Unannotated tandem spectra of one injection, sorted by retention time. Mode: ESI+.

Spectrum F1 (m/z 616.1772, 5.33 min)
70.0655:2 84.0809:2 86.0967:2 129.1030:1 498.1508:17 499.1513:2 557.1642:56 558.1673:9 616.1781:100

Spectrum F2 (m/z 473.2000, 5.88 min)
91.9286:2 136.9314:3 154.9422:21 172.9526:37 190.9632:10 210.9687:23 228.9786:21 319.1946:32 320.2013:3 337.2051:31 338.2053:2 344.2822:2 399.1643:3 455.1877:29 473.1987:100

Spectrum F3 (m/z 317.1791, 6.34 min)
56.0215:4 56.9653:11 83.0858:6 95.0857:5 97.1012:5 104.1072:8 106.1188:4 128.9862:5 184.0730:6 249.9237:5 277.1133:6 317.1783:100

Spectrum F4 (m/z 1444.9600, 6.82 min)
62.0606:23 85.1016:3 86.0965:3 155.0100:3 198.0534:2 220.2315:2 301.9160:2 310.3090:7 341.3057:100 342.3083:5 373.9834:2 408.1931:2 421.2720:5 463.6615:2 464.3148:25 482.3246:57 483.3307:3 937.3107:3

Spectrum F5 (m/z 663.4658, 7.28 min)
62.9903:6 70.8953:5 79.9315:5 84.0811:10 86.0970:10 89.0813:7 262.0481:7 663.4673:100

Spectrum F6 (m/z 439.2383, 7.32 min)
71.0859:4 89.0093:3 106.0420:3 113.0003:21 155.0102:5 172.1154:4 185.8793:4 188.0278:4 192.9079:3 276.1721:4 292.2685:4 319.1949:100 320.1987:6 337.2049:92 393.2313:9

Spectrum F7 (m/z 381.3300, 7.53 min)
72.9376:4 103.0076:3 113.9639:15 129.0481:16 145.0432:18 172.1627:3 381.3305:100

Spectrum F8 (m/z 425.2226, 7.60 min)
55.9349:20 72.9376:29 90.9481:21 113.9771:6 128.9634:6 129.9714:10 131.9871:9 133.9664:6 151.9769:22 173.9974:6 184.9514:23 185.9968:6 186.9472:100 188.0135:6 196.0182:5 242.0619:5 252.0794:5 308.1412:9 310.1582:17 329.1780:20 347.1891:6 384.1992:5

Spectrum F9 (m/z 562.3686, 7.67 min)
55.9350:37 72.9375:18 73.9453:11 90.9479:28 113.9764:14 128.9633:15 129.9714:22 131.9872:15 151.9771:30 165.9717:18 237.0578:14 238.0656:29 251.0730:30 252.0812:25 255.0682:13 256.0750:30 269.0834:30 270.0915:17 304.1125:12 306.1280:38 308.1433:100 326.1559:11

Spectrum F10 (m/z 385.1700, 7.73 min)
131.0004:14 140.9847:29 143.0007:18 155.0003:18 157.0160:17 167.0007:16 169.0159:22 170.9954:23 174.9904:44 177.0213:13 181.0162:13 185.0111:21 186.9904:17 189.0061:100 203.0214:22 205.0147:17 209.0114:20 211.0268:22 215.0213:19 223.0262:17 235.0269:14 385.1681:80

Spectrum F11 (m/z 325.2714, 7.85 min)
59.1702:2 89.1313:2 99.2221:3 105.5805:3 233.8984:4 292.6286:3 325.2714:100

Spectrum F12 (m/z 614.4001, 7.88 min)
55.9350:9 72.9375:8 90.9480:8 113.9766:3 129.9712:5 151.9771:9 165.9717:5 179.9870:5 237.0560:4 242.0605:3 255.0683:6 256.0748:3 269.0834:3 275.0736:13 277.0884:12 278.0968:10 291.1036:7 295.0987:9 330.1286:7 332.1428:19 334.1594:100 335.1629:10

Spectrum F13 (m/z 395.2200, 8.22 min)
116.9721:40 116.9847:23 131.0003:21 145.0160:22 157.0161:17 158.9953:31 170.9953:18 173.0110:61 174.9902:80 177.0059:43 181.0524:19 185.0111:21 187.0266:22 189.0059:81 191.0215:20 195.0682:15 199.0265:16 203.0216:26 209.0839:17 313.1671:40 331.1781:100 349.1890:47

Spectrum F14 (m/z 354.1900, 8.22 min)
116.9721:45 116.9847:42 131.0003:30 143.0006:18 145.0161:25 157.0163:23 158.9954:34 167.0370:14 170.9953:21 173.0110:58 174.9902:100 177.0059:46 181.0525:21 185.0110:25 187.0268:19 189.0059:97 191.0216:19 199.0264:20 203.0215:23 209.0837:16 331.1778:32 349.1887:20

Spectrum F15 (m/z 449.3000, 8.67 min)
71.0859:4 98.9843:34 155.0106:93 183.0418:100 245.8562:5

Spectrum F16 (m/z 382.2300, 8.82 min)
116.9720:27 116.9843:32 131.0005:43 143.0002:9 145.0156:31 157.0156:14 158.9957:33 167.0367:18 170.9953:20 173.0107:50 174.9904:100 177.0060:40 181.0524:24 185.0114:15 187.0267:23 189.0056:83 195.0681:10 199.0270:25 203.0216:27 213.0411:9 341.2001:15 359.2118:23

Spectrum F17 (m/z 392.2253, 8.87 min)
50.0126:4 57.0705:5 62.0568:4 68.9429:12 73.9128:5 125.9643:56 143.9750:11 149.0241:6 150.0598:6 184.0737:41 264.2682:21 327.1422:8 331.1735:36 333.1891:31 345.1565:6 349.1828:13 351.1994:100 352.2043:13 363.1633:12 372.1968:7

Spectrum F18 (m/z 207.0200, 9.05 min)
113.9636:2 115.9642:100 116.9725:5 133.9748:35 148.0874:2 156.9907:4 165.1140:3 165.9912:7 166.0976:2 184.0017:11

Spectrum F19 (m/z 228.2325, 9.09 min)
175.1524:4 211.1278:10 228.2328:100

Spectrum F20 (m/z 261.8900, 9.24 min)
58.0655:100 77.0830:48 96.1024:53 134.9359:65

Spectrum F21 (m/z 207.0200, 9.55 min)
115.9643:100 116.9721:2 133.9749:34 148.0866:2 156.9912:5 165.1142:6 165.9917:6 184.0020:13

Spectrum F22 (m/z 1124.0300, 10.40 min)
56.9607:4 83.1193:4 234.8068:6 560.4991:71 586.5188:100 587.5233:11 851.4754:7 921.6225:6

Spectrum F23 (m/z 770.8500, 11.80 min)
81.0703:3 90.9768:48 120.9661:3 158.9643:51 184.0736:3 226.9520:100 332.7704:3 362.9283:14 368.6936:3 426.9851:3 691.6064:3

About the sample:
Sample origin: Mus musculus
Mass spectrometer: Q Exactive
Method: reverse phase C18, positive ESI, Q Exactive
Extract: methanol-water (1:1)
Title: ABX 3D Mouse Plates 1-16
MassIVE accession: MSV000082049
